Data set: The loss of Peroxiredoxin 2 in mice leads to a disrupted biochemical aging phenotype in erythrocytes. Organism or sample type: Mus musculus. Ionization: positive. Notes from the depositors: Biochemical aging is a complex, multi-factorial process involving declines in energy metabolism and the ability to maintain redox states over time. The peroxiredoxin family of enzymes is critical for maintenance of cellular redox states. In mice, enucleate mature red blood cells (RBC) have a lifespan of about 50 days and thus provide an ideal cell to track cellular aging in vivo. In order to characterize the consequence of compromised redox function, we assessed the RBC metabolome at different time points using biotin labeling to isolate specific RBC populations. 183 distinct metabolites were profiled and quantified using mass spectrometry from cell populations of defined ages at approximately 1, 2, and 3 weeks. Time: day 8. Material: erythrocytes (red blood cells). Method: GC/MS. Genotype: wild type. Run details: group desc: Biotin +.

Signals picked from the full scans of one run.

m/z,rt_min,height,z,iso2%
282.9,14.47,1.1e5,-,-
415.1,14.47,8.5e4,-,-
88.8,14.47,6.3e4,-,-
72.0,14.47,1.1e5,-,-
205.0,14.47,1.1e5,-,-
134.1,14.47,7.1e4,-,-
205.3,14.48,1.3e5,-,-
205.8,14.48,1.4e5,-,-
117.1,14.48,8.1e4,-,-
81.2,14.48,7.0e4,-,-
340.1,14.49,6.0e4,-,-
80.8,14.49,5.8e4,-,-
82.2,14.49,6.3e4,-,-
265.2,14.50,1.1e5,-,-
324.7,14.50,8.4e4,-,-
401.1,14.50,8.3e4,-,-
265.9,14.50,6.3e4,-,-
95.2,14.50,9.0e4,-,-
146.4,14.51,1.0e5,-,-
264.6,14.51,6.4e4,-,-
268.2,14.51,6.2e4,-,-
165.0,14.51,5.8e4,-,-
267.2,14.52,1.3e5,-,-
194.2,14.53,7.7e4,-,-
95.6,14.54,1.1e5,-,-
132.3,14.54,8.1e4,-,-
190.4,14.55,8.6e4,-,-
342.7,14.55,8.3e4,-,-
339.8,14.55,6.8e4,-,-
248.9,14.55,5.9e4,-,-
210.1,14.55,6.6e4,-,-
131.8,14.55,5.9e4,-,-
204.1,14.56,8.0e4,-,-
251.2,14.56,6.2e4,-,-
145.1,14.57,5.9e4,-,-
71.9,14.57,6.8e4,-,-
355.1,14.58,1.7e5,1,-
205.0,14.58,1.2e5,-,-
146.1,14.58,9.7e4,-,-
54.8,14.58,6.4e4,-,-
431.1,14.58,5.8e4,-,-
416.8,14.59,6.3e4,-,-
134.5,14.59,6.7e4,-,-
221.4,14.60,1.2e5,-,-
133.7,14.60,6.0e4,-,-
401.1,14.60,7.4e4,-,-
81.1,14.60,7.4e4,-,-
325.1,14.61,1.5e5,-,-
340.1,14.62,9.4e4,-,-
146.6,14.62,2.4e5,-,-
430.1,14.62,9.7e4,-,-
356.1,14.62,6.8e4,-,-
204.0,14.62,6.4e4,-,-
97.0,14.63,8.7e4,-,-
279.8,14.63,7.6e4,-,-
251.1,14.63,8.2e4,-,-
279.3,14.64,7.0e4,-,-
217.2,14.64,8.4e4,-,-
223.2,14.64,6.0e4,-,-
119.0,14.65,2.3e5,-,-
134.1,14.65,1.9e5,-,-
204.6,14.65,9.5e4,-,-
95.2,14.65,9.2e4,-,-
132.1,14.65,8.3e4,-,-
77.1,14.65,7.0e4,-,-
117.1,14.65,1.2e5,-,-
300.2,14.65,7.7e4,-,-
148.7,14.65,5.9e4,-,-
326.4,14.66,1.0e5,-,-
115.1,14.66,8.8e4,-,-
280.2,14.66,9.0e4,-,-
193.9,14.66,6.3e4,-,-
146.0,14.67,8.4e4,-,-
203.4,14.68,7.7e4,-,-
205.7,14.68,1.3e5,-,-
284.9,14.70,6.3e4,-,-
372.2,14.70,2.6e5,-,-
357.4,14.71,2.4e5,-,-
356.4,14.71,2.0e5,-,-
100.2,14.71,1.5e5,-,-
250.1,14.71,1.2e5,-,-
448.2,14.71,1.1e5,-,-
371.1,14.71,1.1e5,-,-
310.8,14.71,7.2e4,-,-
343.2,14.71,2.6e5,-,-
180.2,14.71,2.4e5,-,-
140.3,14.71,2.4e5,-,-
342.1,14.71,1.8e5,-,-
222.2,14.71,1.7e5,-,-
462.2,14.71,1.4e5,-,-
344.4,14.71,1.2e5,-,-
288.4,14.71,1.1e5,-,-
463.4,14.71,1.0e5,-,-
312.0,14.71,8.7e4,-,-
461.2,14.71,8.4e4,-,-
295.1,14.71,7.7e4,-,-
452.8,14.71,6.9e4,-,-
114.1,14.71,2.3e5,-,-
60.1,14.71,1.7e5,-,-
253.5,14.71,1.4e5,-,-
272.2,14.71,1.4e5,-,-
289.4,14.71,1.3e5,-,-
265.1,14.71,1.3e5,-,-
322.9,14.71,1.2e5,-,-
268.2,14.71,1.1e5,-,-
350.4,14.71,8.8e4,-,-
317.3,14.71,8.6e4,-,-
52.5,14.71,7.9e4,-,-
343.8,14.71,7.4e4,-,-
347.0,14.71,7.1e4,-,-
349.0,14.71,5.9e4,-,-
253.1,14.72,2.5e5,-,-
456.5,14.72,2.3e5,-,-
272.8,14.72,2.2e5,-,-
365.1,14.72,2.0e5,-,-
239.2,14.72,2.0e5,-,-
54.1,14.72,1.9e5,-,-
371.6,14.72,1.8e5,-,-
323.8,14.72,1.7e5,-,-
243.2,14.72,1.6e5,-,-
269.2,14.72,1.6e5,-,-
271.3,14.72,1.6e5,-,-
210.2,14.72,1.5e5,-,-
226.1,14.72,1.5e5,-,-
298.3,14.72,1.5e5,-,-
250.5,14.72,1.4e5,-,-
401.4,14.72,1.4e5,1,-
345.3,14.72,1.4e5,-,-
348.2,14.72,1.1e5,-,-
238.4,14.72,1.0e5,-,-
224.3,14.72,1.0e5,-,-
362.5,14.72,9.9e4,-,-
363.6,14.72,9.7e4,-,-
349.7,14.72,9.5e4,-,-
286.4,14.72,8.4e4,-,-
296.0,14.72,7.9e4,-,-
322.0,14.72,7.8e4,-,-
454.8,14.72,6.8e4,-,-
318.3,14.72,6.8e4,-,-
441.3,14.72,6.8e4,-,-
168.2,14.72,2.6e5,-,-
287.4,14.72,2.5e5,-,-
243.4,14.72,2.5e5,-,-
258.2,14.72,2.2e5,-,-
297.2,14.72,2.2e5,-,-
65.1,14.72,2.1e5,-,-
244.3,14.72,1.9e5,-,-
315.3,14.72,1.9e5,-,-
225.2,14.72,1.9e5,-,-
226.6,14.72,1.8e5,-,-
312.3,14.72,1.8e5,-,-
323.2,14.72,1.8e5,-,-
223.2,14.72,1.8e5,-,-
285.2,14.72,1.7e5,-,-
242.2,14.72,1.7e5,-,-
442.0,14.72,1.6e5,-,-
321.1,14.72,1.6e5,-,-
240.3,14.72,1.6e5,-,-
284.3,14.72,1.5e5,-,-
364.4,14.72,1.5e5,-,-
102.2,14.72,1.4e5,-,-
319.5,14.72,1.4e5,-,-
430.4,14.72,1.4e5,-,-
455.8,14.72,1.4e5,-,-
338.3,14.72,1.3e5,-,-
251.2,14.72,1.2e5,-,-
87.0,14.72,1.2e5,-,-
252.1,14.72,1.1e5,-,-
88.1,14.72,1.0e5,-,-
270.3,14.72,9.7e4,-,-
337.5,14.72,9.0e4,-,-
304.5,14.72,8.7e4,-,-
428.4,14.72,8.0e4,-,-
316.2,14.72,8.0e4,-,-
290.3,14.72,7.3e4,-,-
291.3,14.72,6.2e4,1,-
310.2,14.72,6.1e4,-,-
416.2,14.72,6.1e4,-,-
365.6,14.73,2.2e5,-,-
366.4,14.73,1.6e5,-,-
297.8,14.73,7.4e4,-,-
346.2,14.73,6.5e4,-,-
280.4,14.74,2.3e5,-,-
327.0,14.74,1.5e5,-,-
430.1,14.74,1.2e5,-,-
431.2,14.74,8.9e4,-,-
284.1,14.74,6.3e4,-,-
215.2,14.75,1.3e5,-,-
248.6,14.75,8.6e4,-,-
202.7,14.75,5.9e4,-,-
216.4,14.76,7.1e4,-,-
117.2,14.76,8.1e4,-,-
280.5,14.77,2.3e5,-,-
299.3,14.77,8.6e4,-,-
108.4,14.77,7.4e4,-,-
340.1,14.77,7.1e4,-,-
428.7,14.77,7.2e4,-,-
118.4,14.77,6.1e4,-,-
368.5,14.78,1.0e5,-,-
173.3,14.78,6.4e4,-,-
401.1,14.79,8.1e4,-,-
343.0,14.79,1.1e5,-,-
415.2,14.79,1.0e5,-,-
315.1,14.79,5.9e4,-,-
205.2,14.80,1.4e5,-,-
329.0,14.80,1.2e5,-,-
131.3,14.80,9.6e4,-,-
190.3,14.80,8.6e4,-,-
96.6,14.80,7.9e4,-,-
489.2,14.80,6.4e4,1,-
339.0,14.81,7.1e4,-,-
339.9,14.81,6.2e4,-,-
146.4,14.81,1.4e5,-,-
251.0,14.81,7.6e4,-,-
116.8,14.82,1.1e5,-,-
298.8,14.82,6.0e4,-,-
129.1,14.82,1.6e5,-,-
326.1,14.83,1.0e5,-,-
266.3,14.83,8.7e4,-,-
210.2,14.83,6.1e4,-,-
324.9,14.84,1.1e5,-,-
429.5,14.84,7.8e4,-,-
313.6,14.84,6.8e4,-,-
264.0,14.84,6.6e4,-,-
359.0,14.84,6.3e4,-,-
356.2,14.84,6.2e4,-,-
204.7,14.85,1.4e5,-,-
354.3,14.85,6.0e4,-,-
93.2,14.85,1.0e5,-,-
97.2,14.85,6.6e4,-,-
145.1,14.86,9.9e4,-,-
94.7,14.86,7.3e4,-,-
134.1,14.86,7.1e4,-,-
115.3,14.86,6.4e4,-,-
430.1,14.86,1.0e5,-,-
77.9,14.86,7.2e4,-,-
194.1,14.86,6.0e4,-,-
489.2,14.86,5.8e4,1,-
343.0,14.87,1.1e5,-,-
210.1,14.87,7.8e4,-,-
324.4,14.87,6.5e4,-,-
327.9,14.87,8.8e4,-,-
339.2,14.87,7.5e4,-,-
264.5,14.88,6.2e4,-,-
249.1,14.89,9.0e4,-,-
284.2,14.89,7.4e4,-,-
340.3,14.89,1.1e5,-,-
102.9,14.89,9.4e4,-,-
204.7,14.89,7.8e4,-,-
77.0,14.89,7.6e4,-,-
267.1,14.89,2.0e5,-,-
415.2,14.89,9.1e4,1,-
203.9,14.89,9.1e4,-,-
222.1,14.89,6.4e4,-,-
401.2,14.89,6.0e4,-,-
71.3,14.90,7.7e4,-,-
295.1,14.90,7.3e4,-,-
218.3,14.90,7.2e4,-,-
56.2,14.90,5.9e4,-,-
268.1,14.90,7.0e4,-,-
269.0,14.90,6.6e4,-,-
163.1,14.91,8.4e4,-,-
326.1,14.91,9.3e4,-,-
221.6,14.91,6.2e4,-,-
299.2,14.92,8.2e4,1,-
178.1,14.92,6.1e4,-,-
190.3,14.92,9.5e4,-,-
179.0,14.92,8.1e4,-,-
250.7,14.92,6.4e4,-,-
115.0,14.93,8.7e4,-,-
146.1,14.93,1.2e5,-,-
266.0,14.93,9.2e4,-,-
430.1,14.93,8.4e4,-,-
204.2,14.94,9.8e4,-,-
344.1,14.94,6.8e4,-,-
72.3,14.95,2.3e5,-,-
87.1,14.95,7.3e4,-,-
329.0,14.96,6.5e4,-,-
248.8,14.97,7.3e4,-,-
239.1,14.97,6.4e4,-,-
343.0,14.97,1.0e5,-,-
280.5,14.98,2.6e5,-,-
401.1,14.98,7.7e4,-,-
96.5,14.98,1.1e5,-,-
284.3,14.98,7.3e4,-,-
190.5,14.99,1.1e5,-,-
81.0,14.99,1.0e5,-,-
220.7,14.99,7.7e4,-,-
250.0,14.99,7.7e4,-,-
144.3,14.99,6.4e4,-,-
382.2,14.99,6.3e4,-,-
104.9,14.99,6.1e4,-,-
72.3,14.99,2.5e5,-,-
343.2,14.99,2.3e5,1,10
148.1,14.99,1.4e5,-,-
382.5,14.99,1.0e5,1,-
71.2,14.99,9.4e4,-,-
132.2,14.99,8.3e4,-,-
57.2,14.99,7.5e4,-,-
83.0,14.99,7.0e4,-,-
82.1,14.99,6.8e4,-,-
130.2,14.99,5.9e4,-,-
79.2,14.99,5.9e4,-,-
117.4,14.99,5.8e4,-,-
129.1,15.00,1.8e5,-,-
55.1,15.00,1.2e5,-,-
119.1,15.00,1.1e5,-,-
95.0,15.00,9.6e4,-,-
121.0,15.00,9.0e4,-,-
145.0,15.00,7.9e4,-,-
279.5,15.00,6.5e4,-,-
93.1,15.00,7.3e4,-,-
223.1,15.00,7.1e4,-,-
97.1,15.00,7.0e4,-,-
69.1,15.00,6.8e4,-,-
189.4,15.01,7.2e4,-,-
220.2,15.01,6.3e4,-,-
328.0,15.01,5.9e4,-,-
340.5,15.01,1.1e5,-,-
89.1,15.01,6.3e4,-,-
204.5,15.01,6.0e4,-,-
134.1,15.02,1.0e5,-,-
221.2,15.02,1.8e5,-,-
205.5,15.02,1.3e5,-,-
284.0,15.02,6.4e4,-,-
148.9,15.02,6.1e4,-,-
326.1,15.03,1.1e5,-,-
401.2,15.03,6.9e4,-,-
194.1,15.03,7.8e4,-,-
145.4,15.03,7.0e4,-,-
72.3,15.04,2.1e5,-,-
203.6,15.04,6.9e4,-,-
103.1,15.05,6.6e4,-,-
163.1,15.05,6.2e4,-,-
177.1,15.06,1.2e5,-,-
57.2,15.06,5.9e4,-,-
415.0,15.06,1.1e5,-,-
401.1,15.06,6.3e4,-,-
431.3,15.06,5.9e4,-,-
503.3,15.06,6.5e4,-,-
195.1,15.06,5.8e4,-,-
205.5,15.07,1.6e5,-,-
355.2,15.07,1.6e5,-,-
135.0,15.07,1.1e5,-,-
429.4,15.09,1.1e5,-,-
190.5,15.09,8.9e4,-,-
145.1,15.09,5.9e4,-,-
416.3,15.09,6.1e4,-,-
162.8,15.09,6.0e4,-,-
280.3,15.10,1.4e5,-,-
131.0,15.10,9.1e4,-,-
266.2,15.10,8.3e4,-,-
399.2,15.10,6.1e4,-,-
339.1,15.10,6.3e4,-,-
132.4,15.11,1.0e5,-,-
279.6,15.11,6.6e4,-,-
195.2,15.11,6.0e4,-,-
179.1,15.11,5.8e4,-,-
312.7,15.11,7.3e4,1,-
77.3,15.12,6.5e4,-,-
105.1,15.12,6.2e4,-,-
204.6,15.12,1.1e5,-,-
77.0,15.12,8.6e4,-,-
253.1,15.12,6.2e4,-,-
210.2,15.13,6.1e4,-,-
78.0,15.13,5.9e4,-,-
430.1,15.13,9.6e4,-,-
203.3,15.13,7.8e4,-,-
117.3,15.13,6.9e4,-,-
355.6,15.14,6.3e4,-,-
59.1,15.14,1.1e5,-,-
219.1,15.14,8.0e4,-,-
81.1,15.15,6.3e4,-,-
145.6,15.15,6.6e4,-,-
189.2,15.15,6.0e4,-,-
146.5,15.16,1.2e5,-,-
176.5,15.16,8.9e4,-,-
132.2,15.16,7.5e4,-,-
253.1,15.16,6.2e4,-,-
194.2,15.16,7.4e4,-,-
148.1,15.16,1.6e5,-,-
205.1,15.16,1.5e5,-,-
222.2,15.16,8.4e4,-,-
279.4,15.16,7.2e4,-,-
284.1,15.16,6.8e4,-,-
177.3,15.16,6.0e4,-,-
357.1,15.16,6.0e4,-,-
162.9,15.17,8.4e4,-,-
59.3,15.17,7.9e4,-,-
96.9,15.18,7.1e4,-,-
220.1,15.18,5.9e4,-,-
72.0,15.18,1.4e5,-,-
249.0,15.18,1.1e5,-,-
280.0,15.18,1.1e5,-,-
129.2,15.18,7.6e4,-,-
339.4,15.18,7.4e4,-,-
278.9,15.19,6.2e4,-,-
205.5,15.19,1.8e5,-,-
145.1,15.20,5.8e4,-,-
295.1,15.20,6.8e4,-,-
